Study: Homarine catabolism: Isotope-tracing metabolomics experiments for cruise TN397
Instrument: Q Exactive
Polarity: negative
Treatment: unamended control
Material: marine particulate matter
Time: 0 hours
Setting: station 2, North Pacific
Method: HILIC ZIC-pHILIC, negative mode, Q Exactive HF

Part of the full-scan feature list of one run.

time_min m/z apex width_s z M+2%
11.75 283.264 1.4e5 40 - -
11.75 202.003 9.4e4 22 - -
11.75 61.037 8.8e4 8 - -
11.75 115.006 4.6e4 7 - -
11.77 215.074 1.2e5 38 - -
11.77 157.011 7.2e4 8 - -
11.77 199.073 7.1e4 10 - -
11.77 68.024 6.3e4 10 - -
11.79 94.963 7.6e4 8 - -
11.79 228.070 6.8e4 69 - -
11.80 211.037 3.8e5 11 - -
11.80 147.042 9.3e4 13 - -
11.82 315.081 5.9e4 10 - -
11.82 85.040 5.6e4 6 - -
11.82 188.023 5.6e4 6 - -
11.85 194.996 1.4e5 14 - -
11.85 315.069 1.3e5 14 - -
11.85 237.124 1.2e5 26 - -
11.85 226.923 4.3e4 5 - -
11.88 61.017 4.3e5 5 - -
11.88 272.054 8.9e4 8 - -
11.88 80.024 7.7e4 27 - -
11.88 96.044 6.7e4 19 - -
11.89 117.091 8.5e4 60 - -
11.89 190.062 4.7e4 9 - -
11.91 319.051 2.5e5 16 - -
11.92 188.094 6.7e4 19 - -
11.92 243.100 6.6e4 18 - -
11.92 187.073 5.9e4 14 - -
11.92 199.062 5.8e4 11 - -
11.92 241.085 5.1e4 6 - -
11.92 180.077 4.7e4 10 - -
11.94 125.071 5.8e4 55 - -
11.94 206.068 4.5e4 7 - -
11.97 155.045 5.0e4 11 - -
11.98 123.030 6.3e4 17 - -
11.98 124.059 4.6e4 12 - -
11.98 134.054 4.5e4 9 - -
12.00 237.089 5.6e4 7 - -
12.01 176.057 6.4e4 30 - -
